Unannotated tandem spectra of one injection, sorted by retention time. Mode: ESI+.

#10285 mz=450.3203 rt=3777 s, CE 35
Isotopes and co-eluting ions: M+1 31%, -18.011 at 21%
#m/z (Th),Abund
243.201,5.1
305.961,5.5
387.393,4.8
391.148,16.0
394.172,6.5
395.280,5.3
415.368,63.5
423.427,8.3
433.287,100.0
433.993,13.2

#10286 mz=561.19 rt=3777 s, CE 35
#m/z (Th),Abund
313.346,65.2
317.208,41.8
385.971,11.3
502.941,100.0
533.328,21.2
543.572,88.0

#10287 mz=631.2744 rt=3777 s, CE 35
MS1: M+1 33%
#m/z (Th),Abund
304.284,7.3
418.276,9.1
450.375,25.6
569.459,6.3
570.344,7.3
582.440,8.5
588.513,7.8
599.448,41.4
600.465,100.0
614.451,18.9

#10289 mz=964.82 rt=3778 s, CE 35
#m/z (Th),Abund
530.282,41.5
547.022,100.0
585.425,30.3
590.308,89.5
604.191,35.6
692.085,67.2
898.222,25.8
911.349,84.1
914.950,38.6
956.515,26.0

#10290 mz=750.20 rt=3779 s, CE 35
#m/z (Th),Abund
431.757,42.3
437.445,38.3
493.458,31.8
535.233,33.7
568.053,59.6
640.566,50.0
698.959,32.6
705.423,54.2
731.525,37.4
732.387,100.0

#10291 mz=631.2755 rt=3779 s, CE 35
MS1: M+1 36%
#m/z (Th),Abund
346.364,4.8
570.511,24.4
572.264,4.5
581.954,4.8
595.982,18.1
599.593,8.3
600.391,100.0
613.558,7.0
614.623,14.8
617.541,5.9

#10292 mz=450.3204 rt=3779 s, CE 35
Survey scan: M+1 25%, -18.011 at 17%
#m/z (Th),Abund
314.103,6.5
373.226,5.0
391.748,4.8
415.202,100.0
423.673,13.5
430.175,5.8
432.293,10.6
433.324,87.6
434.310,27.4
441.466,13.0

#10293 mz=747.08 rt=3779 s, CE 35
#m/z (Th),Abund
433.092,51.9
445.659,36.6
550.290,52.4
611.257,30.1
633.393,40.2
670.350,53.1
702.434,34.4
710.489,32.2
718.621,100.0
738.120,41.8

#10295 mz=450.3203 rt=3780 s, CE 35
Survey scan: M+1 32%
#m/z (Th),Abund
268.958,3.8
293.308,3.0
300.240,6.6
384.314,3.4
406.126,10.0
415.243,80.7
419.475,3.3
432.322,7.9
433.273,100.0
434.152,14.2

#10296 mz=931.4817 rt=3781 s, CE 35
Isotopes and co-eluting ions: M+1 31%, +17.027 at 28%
#m/z (Th),Abund
450.264,32.8
640.246,38.9
671.634,29.8
773.580,51.8
794.616,36.1
815.735,77.8
843.334,17.9
852.146,100.0
913.643,32.9
914.324,57.1

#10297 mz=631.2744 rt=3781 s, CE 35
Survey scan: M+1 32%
#m/z (Th),Abund
345.359,12.9
383.875,15.2
451.389,14.8
464.174,14.7
569.304,15.1
582.432,12.1
586.547,15.5
599.348,32.8
600.324,100.0
614.498,22.9

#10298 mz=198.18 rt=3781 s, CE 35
#m/z (Th),Abund
68.974,33.5
82.941,100.0
92.922,34.4
99.958,38.3
107.102,95.5
110.994,42.9
120.951,89.3
128.122,42.3
152.108,42.0
180.082,38.6

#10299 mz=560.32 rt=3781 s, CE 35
#m/z (Th),Abund
255.093,49.6
447.016,44.9
510.842,58.4
523.637,37.5
525.135,44.7
541.695,30.5
542.464,100.0
543.570,45.5
547.969,36.2
552.152,41.4

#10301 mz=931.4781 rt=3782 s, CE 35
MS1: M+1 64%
#m/z (Th),Abund
623.809,12.8
645.202,22.0
656.561,26.8
751.260,10.7
757.498,36.0
765.286,18.8
810.055,37.5
881.369,31.5
910.896,100.0
913.389,8.1

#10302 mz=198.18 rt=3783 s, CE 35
#m/z (Th),Abund
82.902,100.0
92.881,44.0
95.030,33.1
96.855,100.0
99.935,29.7
107.115,39.3
109.030,29.1
121.016,58.3
124.978,47.6
180.016,49.6

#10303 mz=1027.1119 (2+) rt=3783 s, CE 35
#m/z (Th),Abund
753.221,49.7
884.290,31.7
983.124,30.6
997.424,28.0
1096.369,30.1
1826.521,100.0
1961.164,27.3
1980.689,30.2
1986.296,33.8
1999.376,28.0

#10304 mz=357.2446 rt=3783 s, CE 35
#m/z (Th),Abund
205.148,1.8
227.211,3.5
283.210,2.2
293.197,1.8
310.837,2.4
321.316,10.7
325.233,4.8
326.253,2.9
329.208,4.5
339.225,100.0

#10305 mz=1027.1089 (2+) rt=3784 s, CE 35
#m/z (Th),Abund
753.197,22.8
1867.505,17.0
1912.112,27.1
1953.959,23.7
1957.902,25.4
1966.125,71.3
1967.420,45.0
1974.016,49.5
1978.052,100.0
1985.431,34.3

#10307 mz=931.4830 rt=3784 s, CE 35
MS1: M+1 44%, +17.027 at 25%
#m/z (Th),Abund
595.504,44.3
633.116,74.4
660.782,33.5
671.563,26.2
765.076,44.6
776.428,40.3
779.090,61.7
797.340,100.0
913.604,95.4
914.326,65.3

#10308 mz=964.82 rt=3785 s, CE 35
#m/z (Th),Abund
398.182,40.5
495.261,31.0
746.673,78.1
748.603,100.0
866.856,41.5
904.222,25.3
918.604,93.3
920.381,47.7
946.548,73.2
949.891,50.1

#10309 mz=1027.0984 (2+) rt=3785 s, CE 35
#m/z (Th),Abund
640.200,28.7
753.296,34.2
884.297,14.9
885.557,13.8
997.303,14.4
1096.608,17.7
1808.856,32.4
1969.034,14.0
1985.025,86.1
1999.761,100.0

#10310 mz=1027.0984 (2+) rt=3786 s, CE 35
#m/z (Th),Abund
640.106,23.2
753.067,21.6
753.818,11.2
829.564,9.9
1910.096,100.0
1931.295,11.5
1966.421,10.8
1977.118,12.2
1979.226,12.2
1995.187,9.7

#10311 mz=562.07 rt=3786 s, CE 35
#m/z (Th),Abund
291.262,100.0
418.328,53.6
433.336,56.2
445.374,40.9
525.913,47.8
528.982,78.6
542.318,48.8
543.742,60.3
544.650,37.8
556.846,40.5

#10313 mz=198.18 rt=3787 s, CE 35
#m/z (Th),Abund
80.938,46.4
92.931,40.5
97.064,95.3
106.957,54.3
111.030,50.7
114.120,61.9
120.974,36.9
128.086,43.1
152.028,45.8
180.113,100.0

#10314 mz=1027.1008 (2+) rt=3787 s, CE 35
#m/z (Th),Abund
1868.567,73.5
1910.880,42.9
1914.168,47.2
1925.664,100.0
1932.047,45.6
1939.237,89.5
1965.295,56.6
1979.203,45.3
1991.676,40.4
1992.522,72.3

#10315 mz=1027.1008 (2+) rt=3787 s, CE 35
#m/z (Th),Abund
640.217,20.9
753.082,23.7
884.322,14.5
997.285,15.4
1773.037,43.0
1890.104,21.1
1944.344,68.9
1975.211,100.0
1996.808,18.6
1997.724,31.6

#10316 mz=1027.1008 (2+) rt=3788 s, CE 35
#m/z (Th),Abund
753.482,10.5
998.494,13.2
1838.251,10.1
1878.725,21.6
1909.537,34.4
1924.789,35.1
1963.873,100.0
1967.699,13.5
1977.783,32.1
1992.240,51.8

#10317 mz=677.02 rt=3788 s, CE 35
#m/z (Th),Abund
445.342,11.3
461.528,13.9
490.153,12.4
501.323,8.6
522.127,8.6
523.265,8.3
612.269,16.8
615.489,10.8
631.148,22.1
658.545,100.0

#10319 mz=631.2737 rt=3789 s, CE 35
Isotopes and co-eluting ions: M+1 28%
#m/z (Th),Abund
418.455,9.0
450.369,18.1
451.313,4.2
464.261,4.7
569.383,10.8
581.453,4.8
587.492,4.9
595.403,7.2
599.340,100.0
613.353,22.8

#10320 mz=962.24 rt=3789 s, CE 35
#m/z (Th),Abund
636.208,37.5
877.858,23.5
892.358,100.0
934.624,13.8
943.653,83.3
960.204,12.7

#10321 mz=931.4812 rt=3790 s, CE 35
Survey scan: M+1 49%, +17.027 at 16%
#m/z (Th),Abund
503.103,100.0
588.487,52.9
589.565,87.9
590.404,36.4
855.889,40.7
856.879,38.9
873.358,30.4
888.755,45.8
901.672,40.2
914.575,34.4

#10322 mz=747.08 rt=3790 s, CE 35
#m/z (Th),Abund
342.273,26.3
504.387,26.6
529.104,65.5
613.519,51.0
670.330,59.0
702.522,36.7
713.951,85.1
715.716,43.9
728.134,100.0
731.008,30.4

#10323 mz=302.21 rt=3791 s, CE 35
#m/z (Th),Abund
201.056,7.7
207.049,2.8
225.027,3.0
260.108,1.4
285.173,100.0

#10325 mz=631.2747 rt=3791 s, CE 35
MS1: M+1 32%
#m/z (Th),Abund
345.178,11.3
450.294,32.5
464.276,9.6
485.199,9.6
554.057,8.2
569.545,24.9
581.346,17.5
595.534,23.7
599.402,100.0
613.174,43.7

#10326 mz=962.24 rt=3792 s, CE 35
#m/z (Th),Abund
275.314,56.4
757.483,52.3
792.553,63.4
814.782,99.8
878.463,87.4
917.287,25.2
924.328,53.7
928.975,53.0
934.024,22.6
944.426,100.0

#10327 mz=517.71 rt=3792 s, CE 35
#m/z (Th),Abund
364.856,18.7
404.292,25.0
429.029,23.9
452.290,20.7
465.503,39.4
481.362,31.2
499.094,100.0
504.255,42.6
507.818,36.8
508.449,18.9

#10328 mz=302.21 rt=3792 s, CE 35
#m/z (Th),Abund
165.104,1.9
189.158,1.8
201.106,4.8
207.212,2.4
224.882,2.3
253.206,1.1
284.314,17.5
285.052,100.0

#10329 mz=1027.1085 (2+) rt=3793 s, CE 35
#m/z (Th),Abund
753.287,10.9
998.603,6.4
1096.547,7.0
1893.375,28.3
1895.193,8.0
1945.304,36.6
1954.673,12.3
1975.721,23.6
1983.851,7.9
1996.260,100.0

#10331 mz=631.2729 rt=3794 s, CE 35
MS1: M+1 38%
#m/z (Th),Abund
318.831,5.4
418.336,6.4
450.344,19.3
451.273,5.4
569.270,20.3
581.393,5.6
595.357,18.1
599.430,100.0
603.586,5.1
613.223,44.1

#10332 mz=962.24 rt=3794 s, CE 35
#m/z (Th),Abund
734.571,23.1
826.465,12.8
827.710,15.8
835.452,100.0
865.509,21.7
888.003,29.3
900.860,11.2
925.647,27.9
943.391,11.2
945.034,9.9

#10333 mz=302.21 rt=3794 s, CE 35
#m/z (Th),Abund
165.109,2.1
201.143,1.8
207.125,1.9
225.119,3.7
267.132,1.2
285.060,100.0

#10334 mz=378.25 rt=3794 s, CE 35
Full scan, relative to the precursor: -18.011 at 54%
#m/z (Th),Abund
153.089,18.6
178.903,19.5
247.172,26.9
297.222,28.6
342.352,60.7
343.176,21.1
360.444,76.9
361.060,100.0
361.711,29.6
370.122,18.9

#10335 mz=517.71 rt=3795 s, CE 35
#m/z (Th),Abund
347.232,30.1
369.411,16.7
402.128,15.6
411.333,15.0
414.405,15.1
444.214,19.7
462.899,18.6
481.316,28.7
499.289,100.0
504.353,22.9

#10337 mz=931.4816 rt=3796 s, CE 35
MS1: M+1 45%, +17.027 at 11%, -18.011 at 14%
#m/z (Th),Abund
574.371,18.7
672.356,22.4
728.045,17.6
767.400,28.1
782.391,22.6
815.026,21.3
873.538,24.0
893.983,41.6
896.272,59.6
914.228,100.0

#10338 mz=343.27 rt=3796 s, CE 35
#m/z (Th),Abund
283.121,2.9
297.070,4.0
301.840,2.5
307.207,6.3
311.196,4.4
313.349,1.8
325.220,100.0
326.031,5.1
328.103,2.3
329.218,3.0

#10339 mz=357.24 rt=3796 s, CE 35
#m/z (Th),Abund
172.872,2.6
293.318,5.4
295.185,2.1
298.688,3.3
309.034,3.0
325.202,19.6
329.196,4.2
339.243,100.0
339.915,4.0
348.767,4.5

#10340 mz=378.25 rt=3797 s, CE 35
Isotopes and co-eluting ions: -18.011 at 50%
#m/z (Th),Abund
197.019,39.5
209.070,26.3
221.258,15.7
289.027,25.1
329.039,21.8
336.172,19.4
342.886,100.0
347.252,23.5
360.312,46.2
361.239,64.2

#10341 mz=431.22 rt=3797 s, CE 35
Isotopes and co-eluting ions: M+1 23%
#m/z (Th),Abund
178.093,4.3
238.986,22.7
255.321,3.3
267.063,4.2
284.129,4.0
328.218,3.9
371.312,3.1
373.316,3.3
386.941,4.8
413.204,100.0

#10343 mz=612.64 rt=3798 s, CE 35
#m/z (Th),Abund
306.044,11.7
387.252,17.7
426.822,11.5
523.971,11.0
546.589,13.1
567.008,21.5
585.727,12.8
594.262,100.0
595.347,14.6
598.194,15.9

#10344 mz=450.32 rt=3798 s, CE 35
#m/z (Th),Abund
237.227,6.7
365.343,8.0
389.174,8.7
401.256,5.0
414.338,50.2
415.006,5.4
418.927,7.8
432.280,100.0
433.351,15.9
435.296,6.1

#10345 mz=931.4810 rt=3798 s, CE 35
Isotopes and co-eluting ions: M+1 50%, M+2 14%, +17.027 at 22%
#m/z (Th),Abund
325.342,8.7
336.316,18.6
624.022,39.0
624.638,9.2
625.589,25.4
742.865,15.9
856.644,28.7
896.376,22.1
897.544,45.8
914.570,100.0

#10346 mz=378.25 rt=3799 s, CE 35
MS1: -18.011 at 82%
#m/z (Th),Abund
136.831,18.7
141.164,19.5
181.038,20.2
209.245,27.1
289.051,52.2
329.312,17.9
333.173,21.2
343.171,33.4
360.207,100.0
361.125,79.1

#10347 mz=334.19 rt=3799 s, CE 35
#m/z (Th),Abund
186.012,15.5
204.051,18.1
225.274,17.0
285.326,15.1
289.129,21.4
290.276,16.0
302.231,20.0
316.124,100.0
317.048,23.4
320.392,15.9

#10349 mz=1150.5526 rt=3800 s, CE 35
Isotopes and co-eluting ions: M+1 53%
#m/z (Th),Abund
408.412,9.2
426.522,11.5
462.735,7.2
624.215,7.7
825.378,32.2
843.479,100.0
913.275,6.3
931.517,6.6
1132.470,44.2
1134.336,21.8

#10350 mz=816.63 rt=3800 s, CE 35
#m/z (Th),Abund
704.778,26.9
705.481,27.5
733.553,31.9
748.927,40.2
780.444,52.1
790.802,24.8
798.127,27.1
802.775,100.0
808.855,25.7
809.683,29.0

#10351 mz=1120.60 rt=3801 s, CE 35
#m/z (Th),Abund
597.435,21.6
606.664,100.0
743.112,33.1
777.261,73.7
958.956,14.9
990.288,90.9
1093.815,19.5

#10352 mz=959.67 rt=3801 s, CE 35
#m/z (Th),Abund
505.439,51.9
650.539,64.2
658.053,100.0
716.213,33.1
845.634,7.9
866.489,22.9

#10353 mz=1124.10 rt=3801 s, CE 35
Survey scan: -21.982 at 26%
#m/z (Th),Abund
581.453,22.7
746.010,100.0
796.028,71.0
910.036,14.1
972.138,32.2
1029.288,50.9

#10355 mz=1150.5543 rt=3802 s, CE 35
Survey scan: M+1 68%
#m/z (Th),Abund
444.656,2.9
497.114,2.1
589.243,2.7
807.443,5.7
824.896,7.6
825.611,3.7
843.339,100.0
843.967,6.5
931.274,2.9
1128.925,11.8

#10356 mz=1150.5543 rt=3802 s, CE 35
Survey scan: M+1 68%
#m/z (Th),Abund
588.436,5.5
624.404,20.9
825.431,18.6
826.467,19.6
843.410,100.0
844.490,64.5
913.027,4.3
931.674,6.0
1132.425,16.6
1134.857,19.4

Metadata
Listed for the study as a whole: food metagenome, blank sample
MS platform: LTQ-FT (Thermo Fisher Scientific)
Sample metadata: food: Pork sausage Vienna; organism: food metagenome
Title: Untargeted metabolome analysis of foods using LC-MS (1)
